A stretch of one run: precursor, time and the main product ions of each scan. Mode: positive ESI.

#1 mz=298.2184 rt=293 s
{"msms": [[298.2174, 1000], [296.2013, 283], [212.1087, 34], [211.1004, 89], [210.0905, 134], [198.0942, 44], [196.0771, 100], [186.0891, 54], [185.0818, 66], [184.0750, 135], [183.0672, 61], [176.0692, 32], [175.0661, 49], [173.0790, 74], [172.0767, 350], [160.0712, 35], [159.0686, 327], [158.0542, 43]]}

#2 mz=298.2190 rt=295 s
{"msms": [[298.2182, 1000], [296.1971, 62], [224.0986, 49], [210.0906, 89], [199.0939, 35], [198.0903, 60], [187.0903, 30], [186.0853, 64], [185.0814, 180], [184.0766, 211], [183.0643, 32], [175.0581, 66], [173.0760, 60], [172.0756, 257], [159.0688, 322], [158.0556, 49], [157.0475, 32], [69.0742, 27]]}

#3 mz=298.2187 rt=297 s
{"msms": [[298.2157, 1000], [296.2011, 48], [210.1007, 18], [202.0909, 23], [200.1023, 22], [198.0953, 59], [197.0786, 18], [187.0885, 18], [186.0883, 89], [185.0822, 260], [184.0752, 287], [183.0675, 24], [175.0685, 24], [173.0788, 53], [172.0755, 205], [160.0683, 43], [159.0665, 400], [158.0670, 22]]}

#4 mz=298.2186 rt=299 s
{"msms": [[298.2167, 1000], [296.1975, 70], [214.1169, 16], [210.0927, 38], [200.1115, 16], [198.0887, 54], [187.0925, 30], [186.0921, 55], [185.0838, 167], [184.0764, 304], [183.0696, 23], [175.0642, 19], [173.0765, 36], [172.0773, 152], [168.0800, 71], [160.0710, 19], [159.0676, 344], [130.0659, 15]]}

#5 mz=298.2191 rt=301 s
{"msms": [[298.2173, 1000], [296.1974, 84], [211.1026, 15], [210.0909, 36], [199.1018, 17], [198.0895, 40], [186.0884, 86], [185.0823, 170], [184.0744, 327], [183.0714, 18], [173.0841, 49], [172.0769, 184], [168.0787, 26], [160.0718, 27], [159.0686, 341], [158.0557, 19]]}

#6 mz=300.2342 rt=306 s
{"msms": [[300.2328, 1000], [298.2169, 539], [198.0917, 23], [186.0881, 58], [185.0839, 99], [184.0765, 189], [173.0822, 24], [172.0765, 138], [168.0829, 32], [160.0743, 24], [159.0685, 213]]}

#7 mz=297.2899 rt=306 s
{"msms": [[198.0957, 59], [187.0930, 55], [186.2208, 41], [186.0900, 285], [185.0821, 582], [184.0753, 1000], [183.0655, 57], [173.0804, 93], [172.0735, 657], [168.0849, 203], [162.0582, 47], [160.0697, 140], [159.0692, 822], [158.0554, 75]]}

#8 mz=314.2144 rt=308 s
{"msms": [[314.2126, 1000], [312.2321, 267], [298.2174, 38], [198.0882, 91], [189.0754, 41], [188.0719, 145], [186.0798, 40], [184.0741, 88], [176.0666, 59], [175.0635, 247], [174.0560, 49], [173.0815, 38], [172.0766, 160], [162.0572, 91], [159.0675, 257], [158.0626, 46], [146.0596, 110], [130.0652, 35]]}

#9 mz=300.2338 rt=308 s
{"msms": [[300.2325, 1000], [298.3460, 32], [298.2164, 681], [198.0936, 43], [186.0898, 82], [185.0843, 241], [184.0759, 260], [172.0760, 146], [160.0707, 37], [159.0667, 292]]}

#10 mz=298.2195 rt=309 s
{"msms": [[298.2174, 1000], [212.1081, 16], [200.1059, 17], [198.0907, 60], [186.0917, 78], [185.0827, 239], [184.0764, 367], [173.0835, 30], [172.0761, 189], [168.0803, 50], [160.0727, 22], [159.0688, 224]]}

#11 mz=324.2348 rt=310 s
{"msms": [[310.2155, 81], [309.2844, 83], [281.2958, 74], [212.1072, 97], [210.0960, 204], [209.0733, 76], [199.0966, 352], [198.0907, 773], [190.0260, 125], [186.0882, 248], [185.0795, 141], [184.0736, 542], [183.0698, 150], [182.0971, 137], [173.0801, 310], [172.0763, 1000], [160.0734, 139], [159.0693, 521]]}

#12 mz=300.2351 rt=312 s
{"msms": [[300.2339, 1000], [298.3474, 12], [298.2164, 227], [198.0891, 17], [186.0893, 14], [185.0820, 56], [184.0755, 95], [173.0810, 28], [172.0757, 131], [168.0805, 19], [160.0737, 43], [159.0683, 243]]}

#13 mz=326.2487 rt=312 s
{"msms": [[326.2477, 1000], [324.2317, 466], [256.1725, 43], [225.1159, 36], [199.0955, 153], [198.0914, 232], [190.0379, 32], [186.0901, 92], [185.0830, 57], [184.0737, 164], [183.0689, 76], [175.0616, 45], [173.0786, 149], [172.0758, 494], [160.0767, 64], [159.0682, 288], [145.0486, 41], [130.0645, 43]]}

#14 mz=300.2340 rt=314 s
{"msms": [[300.2323, 1000], [298.3496, 166], [298.2178, 297], [228.1433, 26], [209.0731, 26], [187.2245, 20], [187.1025, 19], [186.2205, 33], [185.0800, 56], [184.0739, 170], [175.0597, 48], [173.0791, 44], [172.0745, 171], [170.1378, 19], [159.0682, 284], [159.0025, 20], [156.0744, 18], [147.0699, 28]]}

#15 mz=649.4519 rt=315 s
{"msms": [[649.4488, 1000], [647.3402, 108], [646.3000, 29], [527.3929, 31], [352.2943, 33], [351.2980, 34], [350.2966, 106], [347.2399, 30], [326.2431, 29], [324.2285, 36], [289.2068, 43], [287.1845, 36], [231.1376, 33], [171.1389, 56], [153.1284, 49], [138.0571, 38], [89.0511, 31], [83.0856, 30]]}

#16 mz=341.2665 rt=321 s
{"msms": [[341.2629, 1000], [326.3041, 106], [324.2417, 112], [282.2812, 305], [244.1346, 174], [212.1100, 115], [200.1058, 124], [198.0880, 303], [186.0735, 119], [185.0833, 101], [184.0715, 140], [183.0674, 131], [175.0656, 126], [173.0816, 140], [172.0770, 284], [160.0651, 200], [159.0690, 713], [158.0664, 181]]}

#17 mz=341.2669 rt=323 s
{"msms": [[324.2244, 523], [282.2773, 864], [240.1393, 236], [224.1084, 281], [214.1265, 261], [212.1073, 332], [202.0859, 251], [198.0896, 628], [188.0683, 427], [185.0854, 322], [184.0755, 854], [183.0705, 432], [173.0747, 377], [172.0753, 824], [162.0565, 392], [159.0673, 1000], [158.0595, 382], [82.0721, 226]]}

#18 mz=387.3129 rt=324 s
{"msms": [[385.2936, 1000], [201.1771, 40], [181.1551, 170], [163.1500, 175], [153.1248, 131], [97.0609, 62], [93.0652, 60], [83.0818, 52]]}

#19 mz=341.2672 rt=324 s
{"msms": [[341.2646, 1000], [326.3087, 113], [296.2911, 205], [283.2844, 107], [282.2790, 457], [216.1023, 148], [200.1081, 220], [199.1031, 131], [198.0881, 131], [186.0601, 128], [185.0800, 211], [184.0703, 122], [175.0591, 142], [173.0835, 163], [172.0730, 205], [160.0762, 211], [159.0663, 849], [117.0478, 101]]}

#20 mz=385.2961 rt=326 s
{"msms": [[385.2934, 1000], [368.2635, 58], [365.1875, 69], [319.2957, 46], [307.3702, 50], [296.2858, 62], [203.1798, 46], [163.1117, 67], [162.1363, 56], [153.1389, 58], [138.1395, 56], [137.1343, 108], [135.1147, 121], [133.0841, 58], [119.0838, 69], [97.0670, 44], [95.0866, 71], [71.0857, 64]]}

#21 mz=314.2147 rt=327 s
{"msms": [[314.2121, 1000], [312.2113, 64], [210.2083, 56], [200.0644, 90], [190.0786, 57], [188.0682, 165], [187.0589, 77], [186.0614, 108], [184.0744, 214], [183.0743, 56], [176.0739, 134], [175.0615, 654], [174.0616, 116], [173.0770, 116], [172.0663, 67], [159.0686, 75], [133.0481, 52], [95.0804, 54]]}

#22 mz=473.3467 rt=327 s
{"msms": [[473.3423, 1000], [471.3182, 32], [470.2809, 45], [470.0874, 27], [459.2467, 32], [417.2657, 32], [415.2630, 28], [363.1714, 99], [307.1111, 56], [298.3080, 38], [286.1855, 29], [251.0499, 148], [250.1382, 35], [233.1285, 38], [203.0890, 35], [196.1459, 40], [153.0632, 46]]}

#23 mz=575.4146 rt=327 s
{"msms": [[575.4105, 1000], [515.3369, 39], [510.3424, 37], [405.2318, 34], [380.1620, 44], [379.1723, 286], [365.1875, 41], [335.2303, 51], [299.1343, 37], [297.3181, 34], [297.2389, 158], [289.2080, 46], [288.1893, 56], [270.1968, 48], [233.1188, 49], [223.0883, 92], [165.1860, 48], [104.9969, 32]]}

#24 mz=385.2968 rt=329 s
{"msms": [[385.2928, 1000], [348.2933, 98], [324.3271, 70], [295.1789, 98], [275.1823, 74], [181.1522, 105], [179.1438, 102], [169.0837, 119], [163.1443, 189], [156.1382, 74], [155.1442, 98], [153.1263, 70], [137.1342, 123], [135.1193, 130], [119.0674, 130], [97.1048, 102], [95.0813, 119], [83.0508, 119]]}

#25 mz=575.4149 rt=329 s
{"msms": [[575.4116, 1000], [573.3070, 46], [402.1839, 29], [381.1695, 35], [380.1805, 41], [379.1756, 261], [350.3113, 27], [346.0415, 39], [333.2727, 41], [321.2351, 48], [306.2316, 41], [297.2497, 41], [286.1702, 41], [243.1413, 43], [195.0762, 30], [151.0198, 31], [135.0037, 29], [104.9996, 33]]}

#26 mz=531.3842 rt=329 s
{"msms": [[531.3851, 1000], [528.3278, 70], [181.1587, 68], [179.1463, 124], [171.1319, 73], [161.1368, 105], [155.1486, 50], [153.1280, 274], [138.1329, 55], [137.1326, 105], [136.1217, 65], [135.1177, 128], [129.1294, 54], [125.0980, 48], [119.0839, 48], [111.1170, 90], [95.0871, 63], [79.0516, 54]]}

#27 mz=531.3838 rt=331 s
{"msms": [[531.3870, 1000], [399.1602, 65], [273.8623, 65], [199.1639, 88], [181.1645, 82], [179.1436, 77], [171.1352, 308], [163.1477, 79], [161.1331, 74], [154.1297, 59], [153.1280, 677], [137.1336, 101], [135.1189, 98], [123.1170, 60], [111.1200, 54], [111.0847, 62], [98.0682, 53], [95.0863, 190]]}

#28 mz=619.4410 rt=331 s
{"msms": [[619.4418, 1000], [617.3138, 38], [616.5864, 29], [491.3147, 42], [389.1757, 33], [375.1456, 24], [363.1443, 29], [351.3143, 32], [342.2577, 24], [334.2860, 27], [321.2352, 48], [303.1720, 27], [302.0853, 29], [297.2853, 36], [282.1517, 38], [275.0344, 24], [217.1215, 35], [185.1461, 29]]}

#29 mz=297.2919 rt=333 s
{"msms": [[285.1466, 250], [282.2907, 333], [259.0985, 357], [226.1260, 238], [212.2278, 357], [212.0792, 250], [203.0618, 405], [186.2276, 512], [186.0760, 357], [181.1092, 238], [172.0752, 1000], [159.0650, 500], [153.1657, 369], [145.0486, 345], [97.0984, 345], [95.0840, 452]]}

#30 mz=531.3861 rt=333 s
{"msms": [[531.3873, 1000], [357.1925, 33], [199.1669, 32], [191.0465, 34], [182.1658, 41], [181.1572, 117], [179.1430, 192], [171.1356, 302], [163.1457, 209], [161.1351, 203], [155.1521, 37], [153.1289, 334], [137.1298, 192], [135.1173, 133], [107.0907, 58], [95.0866, 53], [87.0416, 37], [81.0704, 41]]}

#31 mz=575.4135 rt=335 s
{"msms": [[575.4095, 1000], [470.1704, 19], [467.4654, 13], [459.1238, 17], [458.2638, 13], [420.2135, 15], [397.1630, 14], [380.1740, 17], [379.1727, 102], [334.1808, 12], [304.2492, 13], [286.1916, 18], [275.1399, 16], [247.1732, 18], [233.1100, 12], [215.0974, 16], [175.1122, 12], [119.0977, 14]]}

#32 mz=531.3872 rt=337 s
{"msms": [[531.3857, 1000], [270.1904, 12], [200.1691, 11], [199.1705, 19], [181.1559, 50], [179.1402, 19], [172.1392, 17], [171.1377, 59], [163.1469, 52], [161.1334, 44], [155.1443, 17], [154.1297, 31], [153.1275, 142], [137.1301, 48], [135.1166, 56], [111.0782, 14], [107.0842, 15], [55.0575, 11]]}

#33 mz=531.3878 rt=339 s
{"msms": [[531.3867, 1000], [512.3373, 24], [357.1685, 22], [310.1143, 22], [260.1667, 27], [199.1702, 71], [185.0766, 23], [181.1574, 121], [171.1345, 37], [163.1468, 100], [155.1442, 32], [153.1278, 219], [146.0251, 20], [135.1233, 81], [115.0770, 19], [111.1132, 33], [95.0928, 20], [93.0651, 22]]}

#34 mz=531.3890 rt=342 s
{"msms": [[531.3829, 1000], [272.1875, 55], [200.1688, 110], [199.1671, 67], [182.1630, 63], [181.1578, 515], [171.1367, 388], [163.1472, 460], [154.1331, 50], [153.1267, 771], [139.1527, 61], [135.1151, 161], [116.0774, 66], [111.0883, 78], [107.0842, 100], [97.1023, 86], [95.0804, 64], [93.0678, 63]]}

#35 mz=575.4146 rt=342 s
{"msms": [[575.4136, 1000], [531.2885, 52], [527.3290, 63], [523.2969, 54], [407.2098, 221], [380.1870, 189], [379.1634, 455], [374.3064, 65], [350.1204, 56], [341.4090, 56], [291.2387, 56], [264.2022, 81], [258.1555, 61], [233.1157, 97], [215.1068, 50], [199.0939, 50], [146.0560, 83], [90.9741, 74]]}

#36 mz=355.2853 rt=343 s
{"msms": [[355.2821, 1000], [296.2095, 32], [282.2805, 35], [212.1538, 50], [209.1933, 39], [194.1606, 39], [177.1597, 50], [145.1025, 29], [135.0853, 80], [128.1031, 31], [127.1238, 48], [95.0867, 42], [77.0080, 44]]}

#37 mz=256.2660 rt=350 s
{"msms": [[256.2653, 1000], [243.1019, 75], [239.2513, 94], [229.1655, 70], [188.0719, 131], [186.0531, 249], [175.0634, 201], [146.0485, 89], [130.1238, 115], [121.1057, 89], [118.0638, 70], [100.0794, 83], [97.0986, 83]]}

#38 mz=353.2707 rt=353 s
{"msms": [[353.2756, 839], [270.2350, 299], [198.0925, 356], [189.1219, 299], [186.0885, 1000], [185.0816, 299], [184.0807, 586], [173.0770, 632], [172.0773, 460], [168.0854, 322], [159.0630, 460], [121.1095, 356], [107.0782, 448], [97.0670, 425], [95.0866, 379], [93.0712, 333], [83.0813, 713], [75.0296, 345]]}

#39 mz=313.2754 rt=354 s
{"msms": [[311.1615, 171], [226.0877, 186], [199.1299, 163], [189.0878, 140], [188.0670, 434], [187.0938, 233], [186.0592, 147], [176.0751, 209], [175.0621, 1000], [173.0770, 178], [161.0987, 481], [149.0990, 194], [147.0668, 147], [146.0613, 287], [135.0480, 256]]}

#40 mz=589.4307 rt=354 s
{"msms": [[558.2286, 378], [553.3599, 284], [497.0672, 351], [496.0729, 270], [407.1716, 284], [353.2700, 311], [322.2067, 338], [288.2057, 284], [276.1876, 446], [266.1535, 365], [257.2716, 514], [257.1834, 365], [256.2658, 1000], [162.0876, 432]]}

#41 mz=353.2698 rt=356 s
{"msms": [[331.2162, 353], [325.1195, 441], [295.8582, 353], [258.1760, 427], [245.2329, 382], [214.1263, 382], [186.0887, 427], [174.0847, 441], [173.0899, 368], [172.0797, 1000], [163.1525, 382], [159.0655, 515], [135.1147, 647], [111.1118, 368], [103.0597, 456], [99.0679, 338], [93.0343, 559], [86.0987, 338]]}

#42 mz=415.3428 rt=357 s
{"msms": [[413.3193, 1000], [412.9672, 40], [403.1943, 57], [331.2046, 47], [307.0128, 68], [297.2785, 51], [290.9994, 40], [289.2189, 62], [289.0166, 45], [283.2662, 62], [273.1453, 53], [184.1845, 79], [182.8203, 49], [163.1525, 66], [152.0712, 47], [95.0837, 47]]}

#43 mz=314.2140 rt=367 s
{"msms": [[314.2114, 1000], [312.1983, 130], [308.3322, 67], [258.1555, 84], [211.0872, 67], [202.0781, 46], [200.0665, 151], [199.0850, 55], [189.0870, 122], [188.0805, 78], [186.0597, 67], [184.0721, 72], [176.0667, 93], [175.0605, 168], [146.0593, 70], [142.0626, 75], [129.0497, 90], [99.0426, 90]]}

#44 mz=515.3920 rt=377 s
{"msms": [[515.3871, 1000], [513.3091, 104], [512.4688, 97], [481.3059, 104], [451.1613, 71], [375.2561, 100], [289.1861, 100], [277.1415, 86], [266.1325, 123], [261.1544, 112], [260.1767, 130], [259.1291, 97], [258.1450, 82], [256.1416, 78], [246.1119, 71], [236.1061, 100], [233.0991, 100], [200.0933, 119]]}

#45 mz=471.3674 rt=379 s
{"msms": [[471.3653, 1000], [469.3146, 32], [429.3434, 27], [424.3393, 49], [323.2715, 31], [305.2282, 45], [173.1356, 31], [158.0555, 45]]}

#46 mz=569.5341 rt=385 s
{"msms": [[569.5283, 1000], [567.2540, 109], [551.5225, 91], [346.2549, 51], [340.2558, 42], [317.2455, 92], [313.2888, 56], [295.0752, 87], [294.0594, 473], [286.1729, 80], [269.1778, 57], [266.0644, 60], [239.2312, 79], [219.1832, 45], [135.0851, 66], [121.0745, 44], [117.0436, 80], [85.1080, 42]]}

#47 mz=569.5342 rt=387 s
{"msms": [[569.5303, 1000], [567.2527, 91], [554.3347, 99], [380.2861, 82], [314.2021, 151], [297.1751, 111], [295.2931, 94], [294.0583, 867], [288.2007, 131], [286.1832, 108], [270.1824, 108], [267.1630, 88], [258.1451, 82], [230.1985, 91], [175.0700, 99], [135.0776, 97], [125.1264, 99], [113.0280, 94]]}

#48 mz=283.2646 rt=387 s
{"msms": [[281.1779, 104], [268.2894, 81], [240.1685, 124], [226.0992, 85], [214.0795, 135], [213.0828, 131], [201.0683, 81], [200.0663, 108], [189.0780, 104], [188.0755, 100], [186.0552, 1000], [185.0851, 201], [184.0753, 174], [175.0604, 432], [163.1442, 100], [149.1300, 108], [146.0576, 313]]}

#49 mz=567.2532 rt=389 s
{"msms": [[567.2480, 302], [471.9134, 60], [368.3614, 52], [338.2246, 52], [317.1740, 54], [311.2827, 66], [299.2556, 54], [295.0647, 178], [294.0605, 1000], [288.1899, 50], [286.1889, 74], [282.1408, 60], [266.0643, 90], [265.2599, 100], [251.0463, 52], [249.1110, 72], [226.1068, 58], [111.0446, 66]]}

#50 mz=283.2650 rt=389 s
{"msms": [[240.1866, 342], [229.1167, 393], [227.1047, 436], [226.0953, 949], [211.1519, 291], [202.0891, 786], [200.0664, 265], [198.0878, 316], [189.0693, 231], [186.0507, 1000], [175.0570, 342], [174.1099, 231], [171.1036, 222], [169.0918, 248], [166.0719, 265], [164.1472, 214], [146.0636, 248], [133.0481, 214]]}

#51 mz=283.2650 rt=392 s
{"msms": [[235.0793, 137], [226.0974, 1000], [204.8005, 172], [202.0912, 202], [200.0666, 215], [198.0880, 137], [197.0846, 137], [188.0717, 266], [186.0512, 583], [181.0922, 129], [175.0702, 339], [174.0541, 172], [153.0633, 142], [146.0561, 403], [123.0887, 137], [121.0535, 120], [120.0527, 283], [107.0578, 129]]}

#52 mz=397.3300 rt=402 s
{"msms": [[397.3267, 1000], [395.2430, 44], [380.2861, 91], [353.2759, 44], [351.2899, 33], [244.0763, 44], [221.1692, 40], [188.0802, 40], [175.0615, 37], [172.0721, 60], [159.0748, 49]]}

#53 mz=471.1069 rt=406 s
{"msms": [[471.1022, 210], [469.3912, 108], [468.4354, 169], [369.3565, 201], [368.3540, 968], [328.3210, 271], [312.2990, 120], [311.2962, 306], [276.1665, 120], [245.1731, 79], [228.1049, 87], [225.1782, 96], [211.0502, 87], [209.1193, 90], [172.1123, 1000], [116.0527, 542], [95.0866, 96], [86.0514, 85]]}

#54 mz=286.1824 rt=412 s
{"msms": [[286.1839, 1000], [284.3394, 66], [271.1888, 79], [244.1457, 82], [240.1386, 74], [202.0880, 151], [201.0771, 121], [200.0752, 186], [198.0965, 66], [188.0847, 101], [187.0586, 255], [186.0572, 745], [175.0599, 586], [158.0552, 93], [147.0588, 88], [130.0724, 96], [130.0215, 88], [128.0522, 88]]}

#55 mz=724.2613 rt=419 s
{"msms": [[686.4407, 253], [685.4385, 1000], [685.2341, 89], [684.2397, 71], [683.2351, 204]]}

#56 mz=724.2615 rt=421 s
{"msms": [[686.4393, 276], [685.4377, 1000], [685.2383, 58], [683.2330, 183]]}

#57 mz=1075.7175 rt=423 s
{"msms": [[727.4678, 87], [687.4576, 87], [686.4282, 579], [685.4401, 1000], [580.3853, 57], [573.8774, 55], [431.2864, 57], [421.9129, 55], [421.2062, 66], [415.4179, 104], [415.2822, 109], [414.2697, 279], [413.2733, 667], [412.2152, 60], [411.3082, 71], [409.3446, 85], [394.3851, 66], [373.3811, 60]]}

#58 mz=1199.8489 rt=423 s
{"msms": [[686.4357, 74], [685.4330, 153], [539.3964, 92], [538.3968, 289], [537.3939, 1000]]}

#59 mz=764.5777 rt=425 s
{"msms": [[762.5391, 61], [725.3440, 97], [607.3931, 97], [552.3307, 103], [537.3575, 82], [495.2591, 164], [454.2599, 64], [384.1985, 94], [313.2870, 73], [307.1014, 88], [226.9410, 58], [203.9979, 88], [184.0716, 109], [182.1482, 79], [175.9563, 85], [103.1328, 146], [102.1269, 1000], [65.0298, 79]]}

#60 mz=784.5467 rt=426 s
{"msms": [[781.1324, 103], [685.4188, 44], [496.2750, 125], [495.2487, 81], [481.2213, 91], [270.9704, 78], [213.1848, 94], [195.0045, 72], [125.1079, 116], [123.0963, 103], [122.0970, 1000], [120.0803, 94], [100.1236, 97]]}

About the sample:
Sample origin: Pseudomonas aeruginosa
MS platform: microTOF LC
Preparation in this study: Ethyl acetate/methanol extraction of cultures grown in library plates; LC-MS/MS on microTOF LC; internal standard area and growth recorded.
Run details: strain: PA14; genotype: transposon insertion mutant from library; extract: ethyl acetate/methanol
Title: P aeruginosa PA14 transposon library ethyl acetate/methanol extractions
